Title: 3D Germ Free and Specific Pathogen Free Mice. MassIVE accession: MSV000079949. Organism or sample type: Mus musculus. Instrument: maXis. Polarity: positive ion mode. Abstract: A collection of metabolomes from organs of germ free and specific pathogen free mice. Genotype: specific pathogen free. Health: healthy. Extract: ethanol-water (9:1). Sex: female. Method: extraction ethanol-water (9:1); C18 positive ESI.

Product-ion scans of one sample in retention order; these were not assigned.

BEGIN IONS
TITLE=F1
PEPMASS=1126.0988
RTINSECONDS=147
121.1143 13
144.0848 12
146.0623 11
147.0682 13
188.0714 41
189.0782 11
205.0971 100
206.0997 10
207.1019 14
330.1607 14
339.1131 15
339.1570 11
368.1711 12
437.2417 13
504.2253 10
521.1619 11
617.0776 11
645.0349 17
650.5800 15
736.8044 11
737.5817 18
783.7051 17
788.6768 14
891.7687 14
899.0017 13
922.0017 41
942.5736 11
1061.5833 12
END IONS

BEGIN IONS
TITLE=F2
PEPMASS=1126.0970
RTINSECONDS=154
123.1395 5
132.0840 4
146.0617 10
146.0815 4
159.0144 6
170.0738 5
188.0722 92
189.0775 14
205.0987 100
206.1008 18
206.1262 4
206.1354 7
227.0893 5
253.1026 4
268.0995 4
409.1802 5
543.0280 5
550.2271 4
667.6965 5
693.9873 4
713.6362 5
767.3359 5
922.0097 29
922.9977 5
923.0356 11
923.9865 6
924.1782 4
972.3055 4
END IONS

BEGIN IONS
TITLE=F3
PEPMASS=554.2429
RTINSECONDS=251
67.0006 19
86.1023 38
101.1363 19
109.0680 17
120.0841 29
132.0862 20
133.0978 27
148.0090 17
156.1248 17
159.0928 22
185.1612 28
187.1119 20
199.0724 19
212.1089 30
215.1407 31
219.1550 17
229.1599 36
289.1046 19
292.1884 19
371.1861 19
453.2296 20
487.2431 22
516.2003 18
518.2210 22
536.2327 45
552.2182 25
552.2744 28
554.2440 100
END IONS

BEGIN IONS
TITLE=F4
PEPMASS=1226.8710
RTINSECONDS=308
70.0957 4
131.0941 5
163.1514 4
206.1812 4
271.1589 4
302.2216 4
329.9396 4
355.2611 21
356.2699 12
373.0723 4
373.2733 100
373.3433 4
374.2741 25
376.3044 4
389.2744 10
391.2844 39
391.3342 8
392.2836 10
407.2785 4
409.2902 14
413.2646 4
611.7889 4
816.5735 4
817.5796 28
817.7918 5
818.5833 16
818.7670 4
835.4832 4
END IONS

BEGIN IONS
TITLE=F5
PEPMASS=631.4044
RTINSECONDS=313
87.0499 13
139.1173 13
149.0229 13
223.1357 13
227.1403 18
232.1937 13
257.1342 13
353.2451 32
355.2621 62
356.2635 35
371.2545 29
373.2692 100
374.2777 37
389.2684 33
417.2376 21
417.7608 17
426.2501 15
426.7507 35
428.1973 13
429.2615 47
431.2740 20
435.2542 25
435.7545 22
447.2646 13
463.2244 15
575.3543 17
621.3941 20
621.8867 16
END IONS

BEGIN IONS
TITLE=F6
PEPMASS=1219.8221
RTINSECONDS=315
335.2361 4
353.2466 39
353.3051 4
354.2462 5
354.2834 3
355.2683 3
371.2583 17
372.2600 10
373.2706 16
389.2662 88
390.1295 3
390.2687 23
391.2841 14
392.2899 3
407.2767 49
408.2794 19
795.5406 12
796.5496 5
797.5396 4
813.5476 100
814.5524 40
815.5583 28
816.5674 6
817.5869 5
END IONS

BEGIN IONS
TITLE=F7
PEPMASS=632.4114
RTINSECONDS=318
115.0431 11
141.0184 12
187.0988 11
201.1261 10
218.0910 11
226.1427 12
227.1286 11
227.1766 12
261.1537 14
337.2447 11
353.2472 11
355.2629 33
373.2694 22
377.2927 11
391.2812 35
410.2461 15
426.2463 11
429.2640 13
431.2773 41
435.7544 11
440.9149 12
448.2034 11
534.7584 12
604.3911 11
605.8967 12
614.9109 11
622.8954 15
632.4105 100
END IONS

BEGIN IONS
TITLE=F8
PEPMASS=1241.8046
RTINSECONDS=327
249.2715 7
338.2311 6
366.1443 5
400.6560 6
427.1169 5
427.9883 4
429.2596 100
430.2617 30
431.2669 7
431.3457 5
470.2852 7
559.2109 4
605.2679 5
629.3738 4
632.3945 5
753.4562 4
790.3403 5
797.4423 5
835.5344 39
836.5303 23
837.5303 6
837.5665 9
839.5561 4
851.5106 4
953.3932 5
973.8053 4
1161.6127 4
1240.1245 4
END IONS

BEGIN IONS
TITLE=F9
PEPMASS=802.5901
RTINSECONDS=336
159.1175 4
245.1546 4
319.2418 4
337.2534 6
355.2633 100
356.2656 25
357.2689 5
373.2726 61
374.2772 18
375.2787 4
391.2789 4
END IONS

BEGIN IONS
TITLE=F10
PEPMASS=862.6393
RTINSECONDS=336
86.0994 8
125.0770 7
137.0550 7
192.1102 7
201.1236 7
219.1019 6
221.1812 9
244.1665 7
355.2629 14
357.2000 7
373.2668 7
431.2860 11
432.2733 8
451.1844 7
451.2191 10
453.2584 13
454.3505 100
455.3557 25
456.3625 11
469.3026 7
477.0469 6
607.3773 7
613.8365 8
667.1154 7
672.8884 7
810.4673 7
849.1394 11
859.5144 10
END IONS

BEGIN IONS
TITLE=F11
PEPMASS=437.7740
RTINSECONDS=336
81.0772 9
146.1173 10
159.1194 10
177.0522 10
189.1634 10
195.1417 9
199.1456 9
211.1578 8
214.1605 10
245.1864 10
259.1625 12
279.1932 8
312.8045 10
337.2519 20
338.2492 9
355.1255 9
355.2633 100
356.2658 25
383.2232 9
391.2420 8
394.1570 8
407.1590 11
409.1828 21
426.1928 11
427.1931 21
427.2399 10
428.2031 14
428.2760 9
END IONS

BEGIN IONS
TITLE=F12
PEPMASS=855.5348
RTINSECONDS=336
102.0619 5
136.0748 5
159.0793 5
175.1240 5
181.1301 5
195.0795 5
199.1131 6
240.1022 6
313.1772 8
355.2545 7
355.2828 7
373.2707 10
427.1943 6
431.2740 7
431.3137 5
444.3148 5
447.2480 100
448.2504 10
449.2468 15
494.2976 6
507.3494 6
520.2221 5
651.8664 5
687.8679 5
735.1638 5
833.9906 5
853.4255 5
855.5351 28
END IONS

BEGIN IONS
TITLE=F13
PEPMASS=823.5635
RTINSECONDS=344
183.0373 11
215.1363 9
219.0933 10
237.1358 11
243.1304 10
284.1376 9
307.1179 10
330.6953 10
358.2784 11
360.2801 10
366.2320 12
374.2719 14
376.2897 10
396.1489 9
426.3328 10
430.1502 10
431.2739 100
431.7100 10
432.2763 11
433.2768 10
449.2469 23
449.2950 14
538.3917 11
539.3053 11
582.8754 11
677.8846 11
723.8254 10
823.5542 11
END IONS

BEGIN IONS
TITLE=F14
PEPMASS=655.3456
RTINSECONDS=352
102.0700 11
130.0563 11
154.1639 11
157.1373 11
159.1220 11
163.1465 11
183.1448 13
199.0766 14
223.0981 12
234.1579 13
251.1605 15
262.1729 11
263.1555 11
337.2612 15
341.3015 13
395.3103 12
408.3519 13
409.3074 27
461.1820 11
464.2094 12
479.3115 100
480.3158 31
497.3264 15
500.8913 12
545.2161 18
552.2941 14
627.2958 14
655.3389 39
END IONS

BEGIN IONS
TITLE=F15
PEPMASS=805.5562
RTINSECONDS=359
120.1340 14
203.0651 14
227.0914 15
235.1385 13
260.1396 12
264.1982 14
307.2223 12
309.1730 12
356.2744 14
374.2679 13
383.2805 11
411.2372 13
411.3239 20
413.2654 88
414.2716 32
415.2026 12
415.2818 100
416.2815 18
418.9572 14
452.3161 12
492.3156 11
522.3010 12
542.2683 14
617.2794 12
698.9969 12
767.4125 12
791.5480 12
803.2348 14
END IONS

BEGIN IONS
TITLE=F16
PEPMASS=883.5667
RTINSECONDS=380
119.0904 14
131.1056 15
182.1211 19
195.1166 17
303.1417 14
321.2597 14
339.2598 18
357.2783 100
358.2827 20
359.2804 15
373.0686 14
375.2899 41
376.2871 22
379.9613 14
415.2877 14
417.1960 14
439.2174 16
449.2052 14
457.3532 14
473.2249 15
473.2790 26
474.2677 15
491.2731 32
492.2664 14
493.3025 16
500.7708 15
508.2898 14
819.9167 14
END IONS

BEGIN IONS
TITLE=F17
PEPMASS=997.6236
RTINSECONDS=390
61.9159 6
101.0743 5
104.1127 4
113.9710 5
184.0770 55
186.0804 8
480.3424 9
482.3214 18
483.2492 4
494.3226 7
495.3552 4
499.2196 4
502.3026 4
502.3221 4
516.2261 4
520.3367 100
521.0519 5
521.1200 5
521.3432 25
522.0234 4
522.3341 9
525.3532 4
542.3212 11
543.3188 4
567.2870 6
683.9110 4
798.9748 4
852.3279 4
END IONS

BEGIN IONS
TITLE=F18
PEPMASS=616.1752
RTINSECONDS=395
84.0881 7
98.9930 6
133.0864 6
135.1212 6
179.1107 6
189.1053 5
206.0987 6
219.0638 6
271.1283 6
313.2800 5
314.2724 6
339.1347 6
350.1275 6
380.1787 5
383.1378 5
448.1867 5
493.2730 6
498.1503 6
511.2570 6
529.2977 5
546.6561 7
554.0802 6
557.1640 36
558.1589 17
559.1689 13
583.4321 6
614.1780 8
616.1765 100
END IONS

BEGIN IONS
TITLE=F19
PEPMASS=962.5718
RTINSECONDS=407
153.0432 7
184.0823 10
216.0661 11
313.2728 34
314.2793 10
353.2105 8
363.2953 7
393.2411 11
406.4264 8
436.2839 27
436.3358 7
436.3774 7
437.2826 15
454.2936 100
455.0770 8
455.2908 38
456.2932 12
459.2460 8
496.3362 18
497.3477 9
501.7285 7
504.3130 8
505.3152 14
508.3489 7
518.3210 21
519.3390 12
520.0187 8
590.2946 8
END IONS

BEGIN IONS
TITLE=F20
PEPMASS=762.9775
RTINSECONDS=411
51.0567 9
86.1031 9
104.1121 62
105.1145 8
184.0697 8
351.2736 10
358.2562 8
405.2563 10
451.9520 7
459.2393 14
469.2851 8
496.3394 13
496.4164 7
497.3434 17
515.3007 10
516.3209 8
517.3060 8
518.3200 100
519.3207 30
519.8591 7
520.3246 16
522.3276 7
522.3594 8
544.3340 8
623.2491 8
678.3701 8
695.9668 7
726.2864 8
END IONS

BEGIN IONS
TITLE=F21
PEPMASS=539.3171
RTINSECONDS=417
82.0771 11
95.0907 8
141.0703 8
155.0057 10
184.0797 8
185.0840 8
259.0794 8
268.1188 11
274.7834 8
276.0964 12
284.7341 11
285.1535 13
291.2005 13
293.2120 13
309.2778 9
314.3146 8
356.0251 8
357.1964 9
415.9710 9
441.2197 10
443.1006 8
484.1764 9
485.2552 8
489.2899 8
491.2309 8
506.2755 10
523.3371 8
539.3156 100
END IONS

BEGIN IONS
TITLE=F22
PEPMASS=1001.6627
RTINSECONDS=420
104.0211 8
104.1117 21
145.0573 6
184.0752 9
206.1272 8
229.1570 8
352.0084 7
370.2332 7
426.9854 7
480.3427 9
481.1588 7
481.3485 8
482.3497 7
483.3397 7
505.3401 7
518.3214 10
521.4563 7
522.3542 100
523.3575 20
524.3580 17
529.2519 7
542.2034 6
544.3325 36
545.3386 18
560.3168 7
594.3638 6
619.3999 6
944.1538 6
END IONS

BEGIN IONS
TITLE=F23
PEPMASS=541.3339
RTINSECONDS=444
86.1087 8
98.9890 10
102.0600 9
104.1136 10
120.0708 10
137.1366 10
145.1124 10
155.0155 9
164.1560 10
164.9184 8
177.0919 11
184.0758 22
186.0751 8
257.1028 9
257.2239 9
266.2668 10
315.3022 8
319.2075 8
341.3032 34
351.1474 9
354.3146 9
355.2080 14
362.2635 8
372.1404 9
403.2185 8
407.2320 8
463.2335 8
541.3338 100
END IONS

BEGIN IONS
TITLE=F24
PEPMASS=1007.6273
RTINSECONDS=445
164.0184 9
216.0672 7
300.8481 7
309.8618 7
328.3206 7
341.3083 23
342.3101 18
342.3844 7
371.1745 7
464.3099 14
465.3224 16
482.3229 100
482.4021 7
483.3270 45
484.3307 11
499.3175 8
502.1822 7
504.3062 15
524.3679 38
524.9936 7
525.3833 16
526.1420 7
526.2867 46
526.3819 7
527.2889 20
548.3000 11
620.3102 7
731.0142 7
END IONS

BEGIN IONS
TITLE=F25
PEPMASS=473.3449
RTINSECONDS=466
78.0580 7
117.0774 7
118.0775 7
120.1013 8
132.0657 9
134.0950 11
136.1236 6
169.0539 10
181.0899 9
204.1855 7
205.1609 8
209.0514 8
209.1261 7
229.0728 7
249.0865 7
255.1432 7
281.1352 8
321.2458 8
322.2406 7
338.9591 9
351.0395 8
371.1633 7
377.8105 6
390.1226 11
398.3477 8
427.2690 7
445.8249 8
473.3411 100
END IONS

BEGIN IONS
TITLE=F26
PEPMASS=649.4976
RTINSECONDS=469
106.8890 7
107.9747 7
122.0589 9
123.0844 7
184.0774 8
277.1777 8
318.9839 8
319.2231 13
319.2579 9
321.1841 12
321.2399 100
321.3705 9
322.2394 36
322.2707 9
323.2206 8
323.2489 23
341.9153 9
342.3307 7
349.2307 8
350.2354 12
350.2683 14
351.2524 20
352.2472 11
352.2713 9
353.2477 8
366.2943 7
492.2274 8
647.3423 11
END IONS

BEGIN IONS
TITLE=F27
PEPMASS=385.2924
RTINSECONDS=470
95.0889 8
107.0555 11
107.0905 12
121.1086 11
123.0425 11
135.0128 9
161.0840 9
165.1254 10
173.1072 14
175.1137 8
181.0046 10
181.1651 8
198.9787 12
206.1616 9
213.0539 8
215.1772 8
237.2190 10
242.0500 9
249.2623 8
256.1540 9
300.9485 8
324.3222 20
327.0783 9
348.2816 9
357.2719 9
368.3579 10
383.2121 8
385.2914 100
END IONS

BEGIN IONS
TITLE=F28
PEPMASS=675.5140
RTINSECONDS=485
145.0741 15
211.1287 13
239.0194 13
245.2195 14
262.0572 13
263.2460 13
274.1611 13
291.2515 17
293.2135 14
319.2236 29
320.8184 14
321.2389 100
322.2427 32
324.2599 13
325.2199 18
328.2345 13
344.2274 15
373.2841 13
377.2712 29
377.3585 12
378.2683 31
384.2827 13
425.2007 15
432.3214 11
447.3035 12
483.0794 12
521.5154 13
656.3317 12
END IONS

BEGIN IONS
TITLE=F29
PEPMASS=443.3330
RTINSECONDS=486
90.0614 18
95.0927 17
96.9743 15
99.0859 15
109.0701 13
125.0570 11
132.9901 11
141.0892 11
142.9535 10
148.1234 15
149.1315 10
163.1491 13
174.9899 12
177.0866 11
179.1080 11
203.1809 11
225.1902 10
227.1423 14
227.1873 10
233.2433 10
237.1086 14
253.1214 13
261.1345 13
347.1730 12
399.2408 10
441.2449 15
441.2866 11
443.3322 100
END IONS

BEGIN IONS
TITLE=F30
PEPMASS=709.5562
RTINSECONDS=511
245.1304 3
351.2473 9
351.6987 3
353.2650 100
354.2681 20
355.2695 4
377.2984 6
379.2814 87
379.3459 3
380.2841 20
381.2849 6
END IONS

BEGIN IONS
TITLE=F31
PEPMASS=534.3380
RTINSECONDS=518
53.9060 11
86.8648 9
104.1084 11
111.1224 11
137.0598 11
154.0876 11
177.0233 8
222.1091 9
251.1259 8
281.2933 8
293.1749 8
296.2632 10
307.1092 18
311.1721 10
311.3510 9
313.2796 8
335.2620 10
341.1549 9
350.1760 10
364.0783 10
367.9535 10
419.2496 11
422.2137 22
463.1140 12
474.3031 9
478.2785 8
497.2769 9
534.3400 100
END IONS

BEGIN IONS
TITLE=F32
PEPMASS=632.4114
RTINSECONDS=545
123.0491 15
179.1081 12
193.0510 13
197.1435 13
240.1271 13
244.1370 12
293.0659 13
293.2076 23
295.1454 15
299.1785 14
311.1861 13
317.2042 15
323.2191 12
349.1538 12
350.2764 12
363.2865 19
365.3061 16
376.3244 12
377.2504 14
388.8319 12
408.3521 13
409.3127 14
473.3362 14
520.2842 13
521.2874 15
572.3920 36
629.4021 16
632.4111 100
END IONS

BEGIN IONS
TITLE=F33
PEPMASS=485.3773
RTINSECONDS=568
82.0789 12
86.1013 12
90.9805 11
95.0888 9
98.9317 10
114.1027 9
149.1072 9
150.1040 12
155.1082 9
163.0094 10
184.9813 12
191.1830 11
203.0820 14
215.1275 12
225.2260 12
226.0442 11
227.1782 10
240.0869 9
241.2526 21
243.2295 17
279.1469 10
331.1254 9
372.1864 10
405.2848 9
472.2702 9
478.4548 11
483.2110 10
485.3808 100
END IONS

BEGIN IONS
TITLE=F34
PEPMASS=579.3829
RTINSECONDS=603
107.9706 11
115.1157 11
125.1349 11
138.0833 10
195.0863 13
210.9699 10
230.1029 11
245.1586 11
254.2856 14
255.2353 11
282.3177 11
301.0622 11
301.1415 10
303.1352 11
314.2813 12
328.1949 14
351.0693 11
375.2108 12
413.2877 14
445.2123 11
467.2695 19
469.4021 11
492.5502 12
493.5470 13
513.5701 10
544.4462 10
577.3643 38
579.3816 100
END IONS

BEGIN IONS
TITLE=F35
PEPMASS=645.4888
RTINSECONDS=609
176.0778 10
195.0642 11
197.2497 12
233.0736 12
235.1331 10
235.1814 12
263.1333 11
265.1071 11
267.1111 13
281.1362 21
282.0540 11
303.2184 14
310.1002 13
313.0124 13
316.1255 12
327.2595 13
341.2578 14
343.1442 10
367.2067 12
449.2820 12
470.3719 12
496.8605 11
565.3297 12
582.3815 12
582.4775 10
588.3693 13
607.8094 11
645.4885 100
END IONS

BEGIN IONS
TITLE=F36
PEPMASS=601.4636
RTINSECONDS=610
124.0942 8
143.9797 7
177.1132 11
197.0793 7
198.1020 7
227.1125 8
233.0279 7
233.1584 8
237.1608 8
265.2494 7
321.0749 7
347.0843 9
390.2640 7
398.1812 7
431.9042 7
435.1864 7
446.6984 7
455.3526 11
485.2709 7
501.3901 7
516.2449 7
519.9597 8
533.3897 8
543.3151 7
586.2686 8
598.4702 8
599.4334 10
601.4647 100
END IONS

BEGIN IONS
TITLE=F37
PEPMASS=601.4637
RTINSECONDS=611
135.1143 9
162.0692 10
163.1262 11
179.0734 17
190.8945 10
191.1802 8
200.8616 8
248.0929 18
266.1630 8
283.1164 11
284.0671 8
297.1567 10
301.1324 9
305.2499 10
309.0961 9
345.0835 10
353.1804 8
356.2803 10
363.2782 8
409.9321 9
427.1415 9
433.3014 9
536.4007 9
545.4576 8
553.3505 8
589.1501 9
599.5410 9
601.4625 100
END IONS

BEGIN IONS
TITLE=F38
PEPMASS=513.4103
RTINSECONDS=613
85.9446 3
122.0698 3
123.0821 2
125.0859 2
200.0736 3
216.0673 3
217.7946 3
219.8912 3
229.1359 4
257.2525 3
283.2669 3
284.2622 3
295.1247 2
303.1973 3
305.2464 2
314.1772 3
315.1998 2
329.7487 3
336.8031 5
347.2581 3
351.3150 3
412.9481 3
451.3146 3
465.3665 3
469.4018 3
510.3808 2
510.7447 2
513.4100 100
END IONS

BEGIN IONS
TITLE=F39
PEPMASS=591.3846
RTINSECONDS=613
85.0697 17
121.0656 19
151.8380 25
165.0572 21
167.0747 17
179.0521 17
182.9646 17
195.1890 24
211.0619 17
212.0683 19
231.0868 19
239.0931 22
279.1601 17
285.1315 26
325.3166 19
419.2320 23
420.2593 20
421.2482 19
473.4849 17
479.2577 37
531.3613 23
537.3495 19
538.5944 26
551.4116 22
575.4125 18
588.4234 22
589.3950 40
591.3824 100
END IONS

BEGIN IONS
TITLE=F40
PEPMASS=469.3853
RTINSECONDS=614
83.0927 3
107.0596 2
109.1054 2
111.1181 2
115.0794 2
118.0991 2
139.0379 2
147.1284 2
155.0191 2
177.0893 2
184.9787 2
191.0346 2
205.1581 2
223.1605 2
228.0570 2
237.1515 2
247.2483 2
248.1462 2
253.1214 2
303.1836 2
372.1520 2
385.0585 3
427.3224 2
456.3626 2
466.5295 2
467.1136 2
467.5476 2
469.3855 100
END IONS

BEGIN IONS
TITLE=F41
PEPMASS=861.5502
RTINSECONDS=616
117.0968 11
201.1322 10
235.1202 9
372.2479 10
415.1758 97
416.1826 22
433.1856 9
453.2636 11
471.2400 59
472.2388 24
527.2993 100
528.2983 49
529.3140 10
563.2285 26
564.2394 20
581.2394 44
581.3214 10
582.2430 24
619.2875 19
637.2988 24
638.2957 14
675.3517 28
676.6170 9
694.3583 13
731.4050 13
800.5320 11
844.5486 13
861.5538 29
END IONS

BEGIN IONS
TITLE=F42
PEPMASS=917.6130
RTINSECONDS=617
200.1272 24
217.0533 36
258.1622 25
354.6728 26
383.2120 24
415.1768 88
416.1730 68
455.1830 24
471.2360 100
472.2315 32
477.0084 24
527.2994 86
528.2994 60
532.0456 25
563.2250 37
581.2340 56
582.2393 35
583.3616 59
594.3972 24
619.2883 27
637.3017 39
638.3007 32
640.3123 41
675.3467 37
676.3455 29
676.4778 27
731.4157 30
749.4210 35
END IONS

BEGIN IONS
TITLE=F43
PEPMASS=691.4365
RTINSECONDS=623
157.1300 10
159.9632 10
174.1286 14
179.1134 11
205.0927 10
231.1414 10
251.0938 15
291.1295 10
308.1505 18
309.1599 12
325.1714 15
407.3085 10
447.2911 10
455.1957 10
516.3269 14
573.4215 11
576.3470 11
577.3474 12
603.4700 11
628.4500 12
629.4578 16
632.4579 16
687.4555 11
688.4771 100
689.3240 10
689.4782 52
689.5701 10
691.4354 40
END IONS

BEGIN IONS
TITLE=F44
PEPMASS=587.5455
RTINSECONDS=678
85.1083 13
107.9685 12
120.9939 13
123.1240 11
137.0644 12
148.0967 11
239.1208 10
240.0284 10
265.1282 10
289.1519 11
290.1059 9
291.0886 10
313.1985 11
317.1722 10
375.1298 10
380.7447 14
385.2028 10
385.2535 10
412.1810 10
416.3604 10
450.4789 10
457.4459 11
541.4645 12
545.3276 10
565.8964 10
585.3589 12
585.4673 17
587.5506 100
END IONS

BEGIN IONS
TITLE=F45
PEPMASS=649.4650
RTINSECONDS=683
95.0899 11
132.1024 8
162.0670 8
165.9337 9
168.0812 9
195.0678 10
196.9791 9
213.0762 8
216.0940 10
217.0798 8
231.1809 8
267.1210 9
316.1929 8
326.0274 10
392.2107 10
395.2479 9
418.8391 9
445.1248 9
481.2663 8
535.3241 8
537.3474 20
538.3463 10
589.4377 12
590.4449 11
593.0464 8
647.4403 35
647.5022 10
649.4651 100
END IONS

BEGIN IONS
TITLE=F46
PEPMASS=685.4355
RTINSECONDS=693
115.0816 15
124.0876 16
132.9925 17
163.0020 17
190.9056 14
241.0552 19
275.0804 12
325.0158 14
325.0982 12
366.7992 13
372.2865 13
374.1682 12
421.1771 15
426.2550 16
433.0494 12
441.1283 14
483.1889 15
496.2647 16
498.8430 12
569.9662 17
578.5310 13
610.2720 13
623.5681 12
626.1569 14
649.9209 14
679.0706 15
683.4319 17
685.4272 100
END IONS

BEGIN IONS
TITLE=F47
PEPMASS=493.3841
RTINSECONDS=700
95.0906 15
146.9161 12
158.9772 12
199.1466 14
206.9497 13
223.1297 30
227.1750 11
238.1072 11
249.0735 13
267.2275 12
277.1839 12
283.0492 12
287.1607 12
291.8043 12
291.9469 14
329.1566 12
336.7973 14
343.3313 12
359.1749 13
360.2569 13
363.1869 12
381.2599 45
390.1770 13
445.8032 14
448.2745 15
463.2971 12
491.3084 15
493.3815 100
END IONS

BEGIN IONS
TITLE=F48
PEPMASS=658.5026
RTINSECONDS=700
122.0697 17
134.0741 16
159.9252 14
183.2199 14
206.8839 15
219.0694 17
223.0207 14
245.2236 15
267.0318 17
270.1012 15
277.2898 15
281.1195 16
301.0824 15
355.0466 15
371.1654 24
403.1845 15
415.3101 16
416.2545 18
416.3032 14
469.3454 16
542.3185 14
543.5784 15
544.3555 27
545.3585 18
551.3830 16
656.4818 100
656.8095 15
658.4960 98
END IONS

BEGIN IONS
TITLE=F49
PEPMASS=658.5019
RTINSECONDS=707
87.0539 6
131.0694 5
153.0998 6
161.0639 6
163.0096 6
176.0646 5
182.0974 6
203.0766 5
225.0764 6
265.1460 5
279.1074 5
281.1268 5
284.9560 5
287.1648 6
290.9480 5
304.1157 9
315.2108 6
351.2372 5
359.0740 5
387.2464 5
427.1708 5
474.1605 5
511.2172 6
546.3782 21
547.3775 6
655.5071 5
656.4852 13
658.5019 100
END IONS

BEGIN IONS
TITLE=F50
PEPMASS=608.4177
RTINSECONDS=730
105.0799 13
128.1432 11
129.0742 13
212.7605 11
227.1330 13
231.0654 12
250.8649 11
282.3129 34
296.3277 12
303.1693 14
309.1831 13
325.1979 11
327.1329 11
329.2107 12
345.2013 11
375.1832 11
405.2203 18
448.1651 10
461.0280 11
541.5272 11
553.3124 13
565.5601 15
565.7019 11
573.5728 11
595.4191 13
605.3881 20
605.4799 11
608.4197 100
END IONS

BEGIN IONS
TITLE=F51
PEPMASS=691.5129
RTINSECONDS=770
87.0464 14
124.1208 12
132.9924 16
133.0979 15
135.0843 15
145.8605 12
162.0490 13
191.0099 12
206.8956 12
221.0069 12
233.0461 13
234.9892 15
258.1812 12
259.1307 12
273.1450 12
275.0868 14
318.1714 14
319.1401 13
334.8034 12
385.1638 13
399.2527 13
429.2682 13
508.9674 17
529.3892 13
577.3646 14
608.4903 14
689.4934 29
691.5069 100
END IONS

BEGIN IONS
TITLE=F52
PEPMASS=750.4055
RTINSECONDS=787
114.0753 9
128.9594 11
135.0082 11
142.8729 9
201.0846 9
218.9435 9
226.9515 13
256.8228 10
265.1850 9
276.3282 11
285.0970 12
287.1885 14
293.2636 10
371.0872 9
386.4646 9
390.2134 9
404.1138 9
423.1378 11
429.0918 11
456.1594 10
543.4965 11
610.7047 11
681.4146 9
693.3544 9
709.3805 100
710.3847 82
711.3715 41
712.3925 43
END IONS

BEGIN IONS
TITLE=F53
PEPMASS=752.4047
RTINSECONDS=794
47.9665 13
175.0845 12
176.0646 11
184.0880 12
216.9215 30
216.9479 12
218.9257 24
225.0242 12
226.9508 18
294.9419 12
347.2140 12
357.6778 13
366.9096 12
388.8596 12
411.1771 14
414.0601 12
430.9150 11
472.8583 13
480.2963 12
600.0226 12
709.3829 72
710.3829 62
710.4846 17
711.0737 17
711.3764 100
712.3823 25
712.4764 13
713.3865 31
END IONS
